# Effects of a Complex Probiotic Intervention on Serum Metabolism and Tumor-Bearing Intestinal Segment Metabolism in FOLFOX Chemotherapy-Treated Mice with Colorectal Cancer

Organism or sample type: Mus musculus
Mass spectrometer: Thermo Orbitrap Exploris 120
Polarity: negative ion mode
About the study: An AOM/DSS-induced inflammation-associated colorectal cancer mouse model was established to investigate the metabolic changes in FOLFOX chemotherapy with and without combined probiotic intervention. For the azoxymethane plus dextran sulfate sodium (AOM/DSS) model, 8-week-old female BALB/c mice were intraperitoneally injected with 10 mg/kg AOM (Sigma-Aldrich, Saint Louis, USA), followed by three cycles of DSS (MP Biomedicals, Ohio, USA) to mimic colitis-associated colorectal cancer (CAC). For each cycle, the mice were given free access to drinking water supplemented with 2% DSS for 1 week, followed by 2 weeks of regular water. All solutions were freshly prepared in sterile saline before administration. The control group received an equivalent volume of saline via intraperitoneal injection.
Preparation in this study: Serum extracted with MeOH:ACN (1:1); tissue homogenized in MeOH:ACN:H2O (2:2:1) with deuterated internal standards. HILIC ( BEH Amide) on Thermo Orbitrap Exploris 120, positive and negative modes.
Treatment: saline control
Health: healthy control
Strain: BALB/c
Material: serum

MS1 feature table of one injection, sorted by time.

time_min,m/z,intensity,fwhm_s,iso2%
1.61,1018.339,9.6e4,4,-
1.61,972.008,9.3e4,7,-
1.63,739.551,1.2e6,7,-
1.63,943.011,6.4e5,30,-
1.63,837.504,4.6e5,29,-
1.63,1012.014,2.2e5,23,-
1.63,1076.017,1.5e5,26,-
1.63,924.345,1.5e5,4,-
1.63,947.752,1.4e5,6,-
1.63,782.004,9.0e4,4,-
1.64,904.756,2.2e5,29,-
1.64,1185.019,1.3e5,9,-
1.66,893.004,1.3e5,5,-
1.67,222.025,5.9e5,3,-
1.67,1011.262,2.8e5,27,-
1.67,1031.681,2.2e5,30,-
1.68,128.035,1.8e6,15,-
1.68,838.503,4.3e5,26,-
1.68,730.999,2.5e5,5,-
1.68,784.501,2.1e5,9,-
1.68,891.505,2.1e5,29,-
1.69,221.029,1.8e6,3,-
1.69,140.975,1.4e6,31,-
1.69,579.388,1.2e6,3,-
1.69,195.975,1.1e6,32,-
1.69,186.076,6.8e5,3,-
1.69,71.014,6.8e5,5,-
1.69,72.943,6.1e5,31,-
1.69,137.035,5.3e5,3,-
1.69,461.326,4.7e5,3,-
1.69,149.045,4.4e5,3,-
1.69,85.063,4.0e5,2,-
1.69,197.021,2.6e5,40,-
1.69,317.224,2.4e5,21,-
1.70,779.580,1.5e6,3,37
1.70,110.898,1.3e6,3,-
1.70,655.423,1.2e6,3,-
1.70,361.201,1.2e6,3,-
1.70,136.891,1.1e6,7,-
1.70,817.596,1.1e6,3,-
